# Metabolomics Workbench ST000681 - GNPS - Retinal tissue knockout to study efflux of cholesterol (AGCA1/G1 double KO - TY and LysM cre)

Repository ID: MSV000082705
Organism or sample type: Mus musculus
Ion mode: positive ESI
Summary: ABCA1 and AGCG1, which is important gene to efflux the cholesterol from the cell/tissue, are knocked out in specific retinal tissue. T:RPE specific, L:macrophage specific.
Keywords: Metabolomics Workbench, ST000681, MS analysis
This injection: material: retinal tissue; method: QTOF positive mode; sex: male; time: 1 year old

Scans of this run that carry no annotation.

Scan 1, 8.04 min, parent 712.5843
355.0725=626
359.0300=1733
429.0901=1901
667.5248=7446
684.2018=8833
684.5098=1775
703.5970=10000

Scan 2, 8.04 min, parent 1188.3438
361.2751=1578
389.3069=1812
392.2923=1489
417.3383=869
420.3223=883
611.5479=693
667.5302=1666
667.6004=775
684.2021=1980
703.5981=2510
752.5607=3286
808.6181=10000

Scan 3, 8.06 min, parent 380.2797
60.0841=447
102.1283=10000
301.1407=4792
366.2635=2087
380.2758=423

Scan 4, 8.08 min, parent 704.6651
59.0634=2437
540.5365=342
603.5294=548
638.5710=345
642.5812=7261
678.6451=3843
683.4997=4263
704.6657=10000

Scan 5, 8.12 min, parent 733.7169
579.5352=10000
668.5892=5581
694.5336=3257
733.7167=837

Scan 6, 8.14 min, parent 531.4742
59.0621=225
59.0673=180
104.9997=300
119.0873=597
121.0623=258
123.1153=173
149.0600=2362
167.0728=1061
184.0752=318
291.1942=400
322.9237=281
368.1950=300
369.2066=601
371.1855=602
374.2783=605
374.8847=303
413.2598=477
419.3592=2881
419.3761=560
475.4024=596
475.4167=1747
482.4583=343
513.5292=886
531.4711=10000

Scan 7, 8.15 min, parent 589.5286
59.0632=5244
149.0631=383
368.2037=334
419.3519=1068
475.4100=629
531.2899=1073
531.3356=429
531.3572=258
531.3841=544
531.4188=494
531.4757=4165
531.5306=851
589.5323=10000

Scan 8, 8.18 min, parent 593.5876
59.0645=1989
149.0574=1056
170.0834=376
198.9898=1763
231.1613=292
309.3170=1689
310.3083=6216
327.3326=2410
327.3587=348
363.1713=1831
363.1877=1740
410.4424=974
419.2476=1180
419.3504=1180
423.2530=296
440.2863=4883
440.3278=1613
475.2972=3621
492.3355=853
492.4035=1493
492.4258=2406
593.5903=10000

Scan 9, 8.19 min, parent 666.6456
59.0621=1059
250.2536=763
264.2709=1855
282.2758=938
289.2583=543
300.2909=931
310.3161=684
327.3441=422
341.3118=653
342.3114=1061
343.2996=507
363.2852=405
364.2922=1179
365.2971=944
419.2448=486
492.3911=486
551.5195=548
590.5826=5436
593.3572=534
593.4957=556
593.5969=2864
604.5954=600
608.4878=585
608.5936=1064
622.6147=3592
631.5340=465
631.5568=1097
640.4903=554
640.6192=10000
648.6308=1527
649.5843=708
651.5283=3108
651.6448=2347

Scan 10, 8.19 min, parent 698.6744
59.0617=691
250.2565=558
264.2690=1407
300.2840=656
318.2996=554
341.2958=579
342.3072=1370
363.2901=993
364.2909=1450
365.2952=912
475.3042=508
551.5194=647
590.5912=3818
593.5831=1531
593.6089=1162
608.4540=523
608.5414=575
608.6000=1273
622.6179=3120
631.5583=1956
631.5898=986
640.4980=483
640.5430=563
640.6241=7490
648.6254=2910
649.5578=783
649.5884=992
651.4975=502
651.5430=2145
651.5720=819
651.6267=657
651.6551=2377
666.5244=477
666.5909=3257
666.6401=10000
698.6777=1625

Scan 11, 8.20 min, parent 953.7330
651.5353=3440
652.5385=2010
654.6191=705
666.6349=815
778.6099=1960
836.5480=2717
836.6024=847
836.6378=507
837.5527=2034
837.6804=10000
953.7297=1144

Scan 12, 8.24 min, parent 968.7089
184.0738=1083
946.7241=10000
968.7078=1924

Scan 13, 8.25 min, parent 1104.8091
184.0734=538
885.6743=448
1009.6674=542
1046.7538=10000
1068.7394=1175
1104.8087=4260

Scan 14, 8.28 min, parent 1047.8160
125.0002=516
184.0731=10000
185.0757=2880
651.5334=490
737.5282=493
918.6971=438
1030.7770=543
1044.4164=5207

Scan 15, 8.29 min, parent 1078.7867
184.0738=827
1020.7410=2482
1047.7610=10000
1078.7832=1065

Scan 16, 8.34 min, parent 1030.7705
184.0738=464
282.2792=1517
651.5331=2534
972.7412=10000
1030.7805=4509

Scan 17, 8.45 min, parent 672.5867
264.2692=3035
282.2780=489
387.2896=1936
612.6097=931
630.6178=10000
644.6039=870
645.5511=1018
645.5942=1132
648.6308=2139
655.5701=464
661.5220=1007
661.5794=734

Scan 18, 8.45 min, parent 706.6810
59.0638=2720
149.0235=819
167.0358=243
264.2696=348
279.1597=611
385.3307=363
387.2923=580
391.2845=1179
579.5511=293
630.6193=2971
644.5918=369
645.5839=305
648.6252=956
651.5903=309
672.5524=603
672.6108=5703
677.5458=4363
686.4414=661
686.5831=3589
706.6791=10000

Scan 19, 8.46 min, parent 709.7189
88.1154=470
387.2892=400
391.2831=655
630.6209=1608
648.6338=543
672.5553=549
672.6148=3081
677.5443=2130
686.5844=2316
706.6811=10000
709.7162=748

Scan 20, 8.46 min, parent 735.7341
88.1145=812
184.0729=1740
391.2839=457
630.6138=2292
648.6285=559
672.5569=567
672.6183=2913
677.5485=1875
686.5763=1683
706.6765=10000
709.5208=656
709.6534=535
709.6974=632
709.7239=1084
735.7338=2483

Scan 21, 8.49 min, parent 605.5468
264.2694=3013
279.1158=725
282.2815=431
335.1788=568
516.5134=1514
534.5237=10000
605.5493=5269

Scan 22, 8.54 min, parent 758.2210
149.0452=75
167.0561=76
221.0842=72
225.0429=103
239.0949=245
281.0519=194
285.0101=55
295.1042=60
299.0623=1309
341.0188=89
344.9778=87
355.0710=455
359.0274=643
415.0373=454
429.0891=817
503.1080=1155
631.5656=215
666.6067=209
741.1960=64
755.8050=65
758.2213=10000

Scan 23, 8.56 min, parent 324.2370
57.0379=3856
59.0519=6490
97.0681=1844
101.0639=1505
115.0732=5508
149.0222=3883
173.1134=3448
175.1319=991
258.2542=602
274.9755=4344
279.1597=2501
288.9900=1909
289.1986=7501
292.9878=4484
307.1725=2624
307.2098=5248
317.0389=2666
317.1193=9905
317.1888=10000
317.2109=3332
317.2588=667

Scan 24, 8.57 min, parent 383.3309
149.0215=1037
163.1446=322
274.9802=348
279.1031=351
301.1414=7056
307.1783=626
307.2032=294
317.1111=1571
317.1327=524
317.2111=636
324.2268=919
324.2488=1265
324.3261=1643
324.3459=378
380.2279=860
380.2802=2206
380.3121=410
383.3305=10000

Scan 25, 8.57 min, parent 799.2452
59.0637=478
284.2935=1074
301.1422=1581
311.2962=669
380.2831=891
383.3293=2930
478.3900=5151
568.5676=10000

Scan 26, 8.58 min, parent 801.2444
59.0628=431
219.1747=439
283.2639=423
284.2939=1213
301.1398=1406
311.2983=676
317.1183=447
324.2273=432
324.3205=637
380.2975=445
383.3317=2421
391.2800=671
392.2708=407
392.2921=494
478.3873=4399
568.3291=408
568.5664=10000
799.2178=484
799.2535=1650
799.5452=1052
799.6761=766

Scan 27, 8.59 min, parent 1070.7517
184.0734=104
865.7013=92
887.6880=1164
1011.6805=1901
1048.7732=953
1067.3365=192
1070.7520=10000

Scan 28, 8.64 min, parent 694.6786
59.0628=449
383.3154=912
411.3459=989
439.3785=2957
467.4072=716
495.4405=786
579.5368=10000
656.5849=3057
694.6851=2227

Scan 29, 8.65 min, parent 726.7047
383.3134=414
411.3472=504
439.3814=1771
495.4401=504
579.5332=10000
656.5783=1942
694.5427=1797
694.6881=746
726.7036=651

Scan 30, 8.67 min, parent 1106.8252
1048.7728=10000
1074.7889=2134
1086.7324=1926
1106.8264=3652

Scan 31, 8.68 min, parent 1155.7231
1048.7756=10000
1070.7537=607
1097.7811=628
1106.8301=2500
1155.7356=4834

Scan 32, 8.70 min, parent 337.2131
59.0633=10000
143.1544=1142
337.2102=1041

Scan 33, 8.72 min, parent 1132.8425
913.6983=871
1037.6915=1276
1074.7844=10000
1096.7694=5601
1132.8409=3679

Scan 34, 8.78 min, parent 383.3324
59.0639=306
81.0725=345
149.0235=1479
157.0970=440
205.0898=519
219.0539=502
251.0463=354
279.0895=2078
279.1671=373
301.1409=7539
341.0021=353
366.2633=6885
366.3642=610
380.2750=2932
383.3305=10000

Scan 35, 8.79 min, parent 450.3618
59.0636=6489
60.0659=744
149.0240=562
301.1427=786
391.2829=1564
413.2669=10000
429.2153=971
429.2421=1998
429.3776=677

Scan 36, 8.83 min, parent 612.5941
279.1590=681
301.1415=10000
313.2766=443
566.5491=599
574.5135=429
579.2834=1652
579.5439=2124
605.3173=1461
605.4686=946
605.5464=4778
612.5941=3689

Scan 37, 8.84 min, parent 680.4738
495.2703=1340
551.3299=1427
607.3913=1765
607.5638=1758
612.5929=555
634.6429=2025
647.5598=10000
652.5916=1776
663.4525=5396
663.5300=1660
680.4773=521

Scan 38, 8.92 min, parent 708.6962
264.2691=2678
282.2800=403
301.1420=771
614.6298=754
632.6328=8296
650.4694=10000
650.6467=1956
708.6995=2358

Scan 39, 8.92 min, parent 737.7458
88.1127=405
264.2688=2104
301.1405=502
579.5411=418
614.6226=698
632.6338=9409
650.4673=10000
650.5419=468
650.6422=2094
702.5760=495
708.4317=980
708.6013=841
708.6964=4922
720.5202=519
720.5983=514
737.7365=1758

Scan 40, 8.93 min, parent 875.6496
184.0733=1655
632.6324=1058
650.4656=1182
708.6972=799
737.5820=739
737.7455=491
806.5701=10000
875.6505=7769
